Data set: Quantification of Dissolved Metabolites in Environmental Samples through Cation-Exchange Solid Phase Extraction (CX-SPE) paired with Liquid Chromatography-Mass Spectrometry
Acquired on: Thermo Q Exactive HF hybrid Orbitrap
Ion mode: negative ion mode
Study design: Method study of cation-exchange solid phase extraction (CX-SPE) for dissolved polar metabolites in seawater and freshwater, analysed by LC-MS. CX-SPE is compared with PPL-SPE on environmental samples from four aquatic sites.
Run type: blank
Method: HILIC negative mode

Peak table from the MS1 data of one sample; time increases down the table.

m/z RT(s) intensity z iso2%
107.037 343 7.7e4 - -
204.089 343 7.6e4 - -
137.046 343 7.5e4 - -
228.089 343 7.5e4 - -
142.040 343 7.4e4 - -
135.030 343 7.3e4 - -
98.035 343 7.3e4 - -
176.082 343 6.3e4 - -
199.073 343 6.1e4 - -
140.046 343 5.9e4 - -
211.074 343 5.6e4 - -
471.943 343 5.2e4 - -
242.105 343 4.6e4 - -
158.054 343 3.7e4 - -
348.870 343 3.6e4 - -
108.056 344 2.3e5 - -
93.008 344 2.1e5 - -
108.019 344 2.0e5 - -
135.067 344 1.8e5 - -
97.040 344 1.7e5 - -
111.019 344 1.3e5 - -
125.035 344 1.1e5 - -
146.035 344 1.0e5 - -
110.043 344 1.0e5 - -
76.987 344 9.5e4 - -
109.051 344 7.8e4 - -
133.059 344 7.7e4 - -
84.027 344 6.9e4 - -
164.046 344 6.4e4 - -
76.003 344 6.3e4 - -
126.030 344 5.2e4 - -
137.071 344 4.5e4 - -
147.031 344 4.5e4 - -
159.030 344 4.5e4 - -
226.074 344 4.4e4 - -
177.042 344 3.9e4 - -
132.019 344 3.7e4 - -
135.019 344 3.6e4 - -
112.051 344 3.6e4 - -
164.057 344 3.5e4 - -
212.019 345 5.7e4 - -
198.954 345 4.6e4 - -
560.876 345 4.4e4 - -
240.089 345 3.5e4 - -
312.173 346 5.5e4 - -
87.019 347 4.1e4 - -
61.116 348 1.5e5 - -
162.030 348 3.8e4 - -
89.013 350 1.7e5 - -
119.061 350 1.4e5 - -
216.089 350 1.2e5 - -
115.029 350 8.0e4 - -
203.093 350 7.7e4 - -
146.046 350 5.7e4 - -
158.035 350 5.0e4 - -
215.093 350 4.6e4 - -
197.083 350 4.5e4 - -
125.071 350 4.3e4 - -
187.081 350 3.8e4 - -
119.024 350 1.0e5 - -
122.035 351 1.9e5 - -
61.002 351 1.2e5 - -
94.962 352 4.5e4 - -
248.080 352 4.4e4 - -
137.940 353 1.9e5 - -
251.105 353 4.3e4 - -
84.008 354 8.8e4 - -
61.027 354 6.6e4 - -
228.205 354 4.2e4 - -
200.094 355 1.3e5 - -
117.045 355 7.3e4 - -
134.059 355 5.8e4 - -
182.047 355 4.5e4 - -
241.085 355 4.2e4 - -
300.980 357 5.1e4 - -
180.077 357 4.1e4 - -
242.176 358 1.5e5 - -
419.187 358 3.5e4 - -
167.053 359 1.0e5 - -
265.148 360 7.1e4 - -
112.039 360 5.0e4 - -
226.181 360 4.1e4 - -
172.142 360 3.9e4 - -
174.078 362 1.1e5 - -
210.078 362 1.1e5 - -
218.105 362 6.0e4 - -
230.105 362 5.7e4 - -
152.071 362 5.1e4 - -
185.083 363 1.1e5 - -
243.100 363 6.1e4 - -
187.098 363 5.1e4 - -
99.044 363 4.0e4 - -
167.053 364 1.1e5 - -
61.998 364 7.0e4 - -
212.017 364 6.8e4 - -
187.073 364 6.4e4 - -
122.024 364 3.5e4 - -
185.154 365 5.2e4 - -
113.060 366 3.6e4 - -
61.001 367 2.2e5 - -
140.985 367 1.0e5 - -
233.155 367 5.3e4 - -
292.192 367 3.7e4 - -
74.961 367 3.9e4 - -
83.043 367 3.5e4 - -
168.030 368 3.7e4 - -
285.271 368 3.6e4 - -
190.935 369 5.1e4 - -
228.070 369 3.7e4 - -
61.115 370 1.4e5 - -
119.061 370 1.0e5 - -
227.105 370 5.5e4 - -
182.047 370 4.5e4 - -
95.984 370 4.2e4 - -
197.083 370 3.8e4 - -
223.074 370 3.7e4 - -
159.030 370 3.6e4 - -
134.054 370 3.5e4 - -
254.104 370 3.5e4 - -
135.067 371 1.6e5 - -
160.051 371 1.2e5 - -
61.116 371 1.1e5 - -
151.062 371 7.3e4 - -
224.093 371 6.6e4 - -
139.050 371 6.1e4 - -
146.054 371 4.6e4 - -
172.070 371 3.8e4 - -
257.116 371 3.6e4 - -
135.970 371 3.5e4 - -
148.070 371 3.5e4 - -
122.035 372 2.6e5 - -
134.071 372 1.4e5 - -
61.036 372 6.2e4 - -
95.060 372 5.0e4 - -
192.932 372 4.9e4 - -
209.934 372 4.3e4 - -
94.004 372 3.6e4 - -
61.017 373 2.3e5 - -
212.236 373 4.3e4 - -
200.057 373 3.9e4 - -
172.051 373 3.6e4 - -
269.249 374 4.8e4 - -
61.001 377 2.1e5 - -
167.053 377 9.4e4 - -
94.962 377 3.9e4 - -
137.046 379 6.7e4 - -
147.030 379 4.8e4 - -
147.056 379 4.6e4 - -
117.055 379 4.5e4 - -
227.105 380 4.6e4 - -
101.060 381 1.5e5 - -
212.015 384 4.2e4 - -
157.086 384 4.1e4 - -
61.010 385 4.1e4 - -
93.008 386 2.6e5 - -
89.013 386 1.9e5 - -
133.040 386 1.4e5 - -
156.056 386 1.2e5 - -
133.059 386 7.0e4 - -
61.998 386 6.2e4 - -
200.057 386 4.4e4 - -
366.036 387 3.8e4 - -
143.034 388 8.4e4 - -
61.002 390 1.6e5 - -
167.053 390 1.3e5 - -
156.066 390 7.2e4 - -
241.218 390 5.2e4 - -
379.139 390 3.9e4 - -
61.017 391 1.6e5 - -
61.017 392 2.5e5 - -
61.027 392 1.0e5 - -
420.171 392 6.3e4 - -
101.035 392 3.4e4 - -
210.078 393 1.1e5 - -
119.061 393 9.9e4 - -
147.030 393 5.8e4 - -
155.035 393 5.6e4 - -
172.051 393 4.2e4 - -
201.089 393 4.1e4 - -
218.105 393 3.6e4 - -
139.062 393 3.6e4 - -
247.061 393 3.5e4 - -
122.035 394 2.8e5 - -
186.078 394 2.4e5 1 -
175.062 394 1.8e5 - -
61.116 394 1.5e5 - -
149.046 394 1.5e5 - -
116.024 394 1.5e5 - -
84.019 394 8.9e4 - -
135.056 394 8.3e4 - -
156.056 394 7.1e4 - -
250.145 394 3.8e4 - -
177.078 395 2.2e5 - -
148.062 395 9.6e4 - -
146.046 395 5.7e4 - -
137.046 395 5.5e4 - -
146.054 395 5.3e4 - -
229.084 395 5.1e4 - -
154.061 395 4.9e4 - -
211.074 395 4.9e4 - -
